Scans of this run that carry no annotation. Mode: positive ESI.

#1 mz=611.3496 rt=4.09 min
Mz = [98.075, 114.047, 114.069, 126.066, 158.060, 161.131, 245.114, 252.006, 278.127, 337.241, 356.064, 442.151, 443.238, 448.294, 449.289, 468.328, 469.276, 470.327, 486.327, 488.233, 516.193, 518.209, 534.201, 542.270, 552.231, 554.245, 569.216, 571.192, 572.260, 592.272, 593.280, 593.323, 594.269, 609.315, 609.370, 611.357]
i = [9, 13, 100, 5, 6, 6, 6, 5, 5, 5, 5, 5, 5, 17, 7, 8, 5, 5, 7, 6, 7, 6, 8, 5, 12, 6, 6, 8, 8, 5, 7, 7, 15, 14, 7, 18]

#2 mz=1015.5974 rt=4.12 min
Mz = [337.253, 338.257, 460.252, 462.266, 463.269, 464.272, 480.276, 481.281, 482.277, 498.288, 499.293, 516.299]
i = [16, 5, 5, 100, 29, 13, 38, 11, 4, 19, 5, 7]

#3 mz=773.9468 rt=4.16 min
Mz = [337.251, 338.255, 462.265, 463.269, 464.266, 480.277, 481.280, 482.276, 498.287, 499.291, 516.297]
i = [17, 4, 100, 30, 9, 44, 13, 4, 28, 9, 10]

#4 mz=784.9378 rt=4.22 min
Mz = [208.067, 337.252, 338.259, 395.259, 413.260, 462.266, 463.269, 464.270, 480.277, 481.284, 482.276, 498.289, 499.288, 502.259, 516.297, 520.272, 521.276, 538.279, 539.285, 540.284]
i = [4, 19, 6, 4, 9, 99, 27, 8, 44, 14, 5, 28, 7, 10, 10, 22, 7, 100, 28, 10]

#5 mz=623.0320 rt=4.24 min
Mz = [125.994, 287.948, 289.946, 290.929, 291.943, 329.958, 331.954, 333.953, 351.958, 353.958, 373.963, 393.971, 395.966, 413.977, 415.973, 455.987, 457.984, 475.994, 477.990, 478.987, 540.007, 541.009, 558.018, 559.023, 623.033]
i = [4, 6, 9, 6, 4, 5, 13, 4, 8, 5, 5, 23, 5, 17, 14, 21, 8, 27, 43, 6, 100, 14, 34, 5, 98]

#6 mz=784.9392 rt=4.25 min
Mz = [337.253, 338.257, 395.251, 413.267, 462.265, 463.272, 464.268, 480.278, 481.281, 498.289, 499.292, 502.257, 516.301, 520.270, 521.273, 538.280, 539.286, 540.281]
i = [21, 4, 4, 10, 99, 30, 7, 44, 14, 23, 8, 7, 10, 20, 6, 100, 31, 9]

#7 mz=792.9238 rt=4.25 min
Mz = [337.248, 338.255, 462.267, 463.272, 464.265, 480.278, 481.280, 498.287, 499.294, 500.215, 516.303, 518.229, 520.274, 538.284, 539.284, 554.245]
i = [20, 5, 100, 30, 10, 42, 10, 19, 8, 10, 8, 6, 4, 18, 5, 5]

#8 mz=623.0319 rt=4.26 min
Mz = [269.938, 287.949, 289.944, 290.929, 291.937, 329.961, 331.955, 333.948, 351.960, 353.956, 373.963, 393.970, 395.965, 413.979, 415.973, 455.987, 457.983, 475.994, 477.989, 478.987, 540.006, 541.008, 558.016, 623.031]
i = [5, 5, 7, 4, 5, 5, 16, 5, 11, 7, 5, 26, 4, 17, 16, 22, 8, 25, 41, 5, 100, 13, 36, 98]

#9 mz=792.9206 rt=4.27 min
Mz = [319.240, 337.254, 462.265, 463.265, 464.268, 480.280, 481.286, 482.269, 498.289, 499.296, 500.213, 516.289, 518.225, 520.276, 538.279, 539.286, 554.248]
i = [5, 24, 100, 29, 10, 42, 13, 5, 18, 8, 12, 5, 4, 6, 21, 6, 8]

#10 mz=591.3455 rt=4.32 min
Mz = [109.098, 126.025, 175.149, 199.153, 217.164, 249.175, 250.173, 342.173, 393.270, 420.303, 432.298, 449.327, 450.311, 451.317, 465.332, 466.330, 467.204, 467.338, 468.239, 468.319, 469.327, 493.354, 512.369, 513.362, 534.204, 545.332, 552.212, 554.242, 572.240, 575.322, 576.326, 589.313, 591.347]
i = [1, 1, 1, 1, 3, 1, 2, 1, 1, 1, 1, 1, 9, 2, 1, 20, 1, 9, 1, 2, 1, 1, 2, 1, 1, 1, 1, 2, 1, 2, 1, 1, 100]

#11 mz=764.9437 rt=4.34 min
Mz = [126.026, 337.254, 338.254, 462.267, 463.273, 464.271, 480.278, 481.284, 482.277, 498.287, 499.292, 516.303, 520.270, 521.283]
i = [5, 17, 5, 100, 29, 9, 61, 17, 5, 29, 11, 5, 18, 6]

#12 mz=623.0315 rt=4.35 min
Mz = [125.995, 269.936, 287.947, 289.944, 290.929, 291.936, 311.947, 329.957, 331.955, 333.947, 351.957, 352.948, 353.956, 373.959, 393.971, 395.966, 413.977, 415.970, 455.987, 457.985, 475.993, 477.989, 478.986, 494.009, 500.316, 501.323, 540.006, 541.009, 558.017, 559.021, 623.032]
i = [4, 4, 6, 9, 4, 5, 5, 4, 14, 5, 8, 4, 6, 4, 26, 5, 18, 16, 26, 7, 27, 42, 6, 4, 23, 6, 100, 14, 39, 5, 96]

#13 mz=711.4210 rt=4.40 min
Mz = [381.133, 535.387, 536.318, 536.386, 537.392, 711.422]
i = [5, 63, 4, 18, 4, 100]

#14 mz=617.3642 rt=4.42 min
Mz = [126.027, 132.079, 208.058, 211.153, 267.946, 268.934, 287.954, 289.949, 295.217, 311.946, 329.952, 331.955, 333.943, 337.246, 354.947, 373.954, 377.281, 393.969, 395.292, 395.970, 413.964, 415.961, 455.992, 462.243, 475.981, 477.989, 492.349, 502.302, 539.899, 540.004, 554.254, 558.021, 614.272, 615.299, 615.351, 617.361]
i = [8, 8, 7, 8, 10, 7, 8, 12, 7, 10, 12, 21, 15, 8, 8, 8, 11, 23, 12, 9, 10, 8, 16, 10, 16, 31, 15, 10, 9, 100, 11, 35, 9, 12, 11, 75]

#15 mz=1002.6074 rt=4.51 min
Mz = [464.282, 465.285, 466.283, 482.292, 483.295]
i = [100, 32, 9, 14, 4]

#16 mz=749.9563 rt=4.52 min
Mz = [464.282, 465.286, 466.284, 482.291]
i = [100, 29, 9, 12]

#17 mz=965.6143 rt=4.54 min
Mz = [337.251, 338.253, 412.284, 413.287, 414.290, 430.293, 431.297, 448.304, 449.311, 464.281, 465.287, 466.315, 467.318]
i = [22, 6, 100, 31, 4, 71, 18, 21, 5, 26, 10, 26, 7]

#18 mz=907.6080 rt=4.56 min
Mz = [319.244, 337.250, 338.258, 354.278, 355.281, 372.289, 373.293, 390.298, 391.302, 408.310, 409.312, 464.284, 465.287, 482.296]
i = [5, 23, 6, 100, 26, 61, 16, 16, 4, 33, 9, 47, 13, 6]

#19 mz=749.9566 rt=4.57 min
Mz = [339.267, 464.282, 465.286, 466.284, 482.293]
i = [4, 100, 31, 9, 11]

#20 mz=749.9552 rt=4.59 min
Mz = [339.267, 464.282, 465.285, 466.283, 482.292]
i = [4, 100, 31, 9, 12]

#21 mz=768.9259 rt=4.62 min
Mz = [201.166, 339.266, 464.282, 465.286, 466.284, 482.293, 502.222, 522.285]
i = [4, 6, 100, 31, 9, 8, 6, 9]

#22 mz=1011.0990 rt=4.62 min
Mz = [462.266, 464.281, 465.286, 466.290, 480.271, 482.292, 483.296, 484.288, 498.289, 500.298, 501.304, 504.268, 516.296, 522.285, 523.289, 524.288, 999.613, 1000.606]
i = [9, 100, 30, 8, 7, 46, 15, 4, 6, 16, 6, 7, 5, 75, 24, 9, 9, 6]

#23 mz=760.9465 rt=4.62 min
Mz = [339.269, 464.281, 465.287, 466.281, 482.290, 486.264, 487.267, 500.305, 504.276, 505.272, 522.286, 523.291, 524.285]
i = [5, 100, 29, 10, 11, 17, 7, 4, 22, 4, 45, 15, 5]

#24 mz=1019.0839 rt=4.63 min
Mz = [462.263, 464.282, 465.283, 466.280, 480.280, 482.291, 483.294, 484.299, 498.294, 500.300, 501.300, 522.285, 523.286, 999.608]
i = [7, 100, 32, 9, 7, 36, 10, 5, 6, 16, 5, 35, 9, 5]

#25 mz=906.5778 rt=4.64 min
Mz = [464.281, 465.285, 466.283, 482.292, 500.303]
i = [100, 30, 8, 12, 5]

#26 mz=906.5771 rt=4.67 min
Mz = [339.268, 464.281, 465.285, 466.284, 482.293, 483.295, 500.302]
i = [5, 100, 29, 9, 14, 4, 9]

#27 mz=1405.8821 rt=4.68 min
Mz = [464.284, 465.283, 482.293, 483.294, 500.303, 501.309, 502.305, 999.607, 1000.610, 1001.543, 1001.608]
i = [45, 11, 36, 9, 100, 28, 10, 29, 21, 4, 8]

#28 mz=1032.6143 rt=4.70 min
Mz = [464.281, 465.284, 466.283, 482.292, 483.294, 500.301, 501.306]
i = [100, 24, 8, 23, 6, 19, 6]

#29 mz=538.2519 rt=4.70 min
Mz = [121.108, 129.106, 137.136, 143.083, 148.009, 157.092, 159.120, 171.117, 194.113, 197.072, 199.153, 229.159, 238.170, 239.173, 241.192, 249.164, 251.184, 265.200, 267.181, 281.227, 295.212, 355.061, 355.273, 381.308, 399.335, 459.304, 500.291, 502.160, 502.225, 502.290, 503.230, 504.240, 520.241, 521.248, 523.219, 538.247]
i = [2, 2, 2, 3, 3, 2, 3, 2, 2, 2, 2, 2, 2, 2, 3, 2, 2, 2, 2, 2, 2, 2, 2, 3, 3, 5, 2, 3, 9, 2, 3, 2, 20, 8, 2, 100]

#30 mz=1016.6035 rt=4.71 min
Mz = [462.267, 464.283, 465.283, 466.283, 482.292, 483.295, 500.306, 501.298, 504.270, 522.286, 965.512]
i = [12, 100, 30, 8, 20, 7, 20, 7, 6, 18, 5]

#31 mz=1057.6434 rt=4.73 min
Mz = [464.282, 504.313, 505.317, 522.324, 523.326, 524.326, 540.335, 541.338, 558.345]
i = [11, 19, 6, 100, 33, 9, 38, 12, 8]

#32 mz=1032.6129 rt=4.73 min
Mz = [464.281, 465.285, 466.282, 482.293, 483.296, 500.302, 501.293, 522.319, 523.313, 540.338]
i = [100, 31, 8, 21, 7, 23, 5, 10, 7, 6]

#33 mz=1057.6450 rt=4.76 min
Mz = [464.280, 502.298, 503.301, 504.311, 505.315, 520.307, 522.323, 523.327, 524.323, 540.335, 541.339, 558.345]
i = [15, 12, 4, 22, 6, 4, 100, 33, 9, 34, 11, 6]

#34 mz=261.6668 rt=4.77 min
Mz = [105.077, 107.086, 108.012, 119.088, 126.024, 128.017, 131.091, 133.103, 135.120, 145.104, 147.119, 148.123, 159.117, 161.136, 162.143, 173.098, 173.135, 175.147, 176.150, 183.119, 186.133, 187.133, 187.153, 189.168, 197.130, 199.151, 201.167, 203.179, 213.167, 215.174, 227.179, 237.166, 251.178, 253.195, 254.207, 255.211]
i = [14, 9, 16, 10, 100, 5, 5, 18, 12, 16, 6, 10, 16, 24, 10, 6, 9, 8, 5, 5, 7, 7, 5, 6, 7, 9, 7, 6, 6, 7, 7, 7, 7, 10, 5, 13]

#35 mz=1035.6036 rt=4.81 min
Mz = [379.301, 478.260, 502.296, 504.313, 505.316, 506.316, 522.324, 523.329, 524.318, 540.333, 541.336]
i = [8, 10, 5, 100, 33, 9, 51, 16, 4, 13, 4]

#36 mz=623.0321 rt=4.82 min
Mz = [287.952, 289.945, 290.931, 291.941, 331.954, 351.959, 353.955, 393.970, 395.965, 413.975, 415.970, 455.988, 457.984, 475.994, 477.991, 478.982, 540.007, 541.008, 558.013, 559.020, 623.031]
i = [4, 8, 6, 4, 12, 9, 5, 22, 4, 15, 13, 19, 7, 25, 41, 6, 100, 13, 34, 5, 100]

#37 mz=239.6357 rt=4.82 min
Mz = [105.071, 107.093, 108.016, 108.098, 109.104, 119.088, 121.109, 125.996, 126.025, 129.073, 133.102, 135.117, 142.081, 143.083, 145.101, 147.079, 147.118, 149.098, 155.087, 157.107, 159.120, 161.097, 161.128, 163.116, 171.085, 171.122, 173.103, 173.135, 175.109, 177.123, 183.116, 187.156, 189.162, 190.165, 199.140, 214.140]
i = [13, 6, 29, 5, 5, 9, 5, 9, 100, 8, 32, 6, 5, 9, 7, 5, 15, 7, 7, 11, 5, 15, 5, 7, 5, 5, 11, 5, 10, 5, 5, 5, 13, 7, 9, 5]

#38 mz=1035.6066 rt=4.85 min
Mz = [379.297, 464.280, 502.290, 504.314, 505.318, 506.318, 522.323, 523.328, 524.326, 540.331]
i = [6, 12, 6, 100, 30, 9, 55, 15, 7, 11]

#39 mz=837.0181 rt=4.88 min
Mz = [379.299, 504.313, 505.315, 506.315, 522.323, 523.329, 524.327, 540.337, 541.342, 558.341]
i = [6, 100, 34, 10, 63, 24, 5, 19, 6, 7]

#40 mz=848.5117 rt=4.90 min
Mz = [126.029, 379.310, 380.294, 464.297, 502.290, 504.311, 505.316, 506.322, 520.295, 522.220, 522.318, 523.331, 524.296, 524.329, 526.297, 540.334, 541.305, 541.346, 542.265, 544.312, 558.344, 562.312, 563.322, 578.271, 579.318, 580.327, 581.328, 582.330]
i = [7, 5, 6, 7, 15, 81, 23, 10, 7, 8, 57, 38, 4, 7, 5, 21, 6, 8, 6, 8, 4, 23, 15, 7, 4, 100, 29, 17]

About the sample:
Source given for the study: animalia
MS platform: maXis
Preparation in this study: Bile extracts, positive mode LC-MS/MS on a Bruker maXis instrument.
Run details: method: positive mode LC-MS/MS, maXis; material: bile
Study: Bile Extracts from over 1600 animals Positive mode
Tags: Bile Acids, Animals, Bile Salts
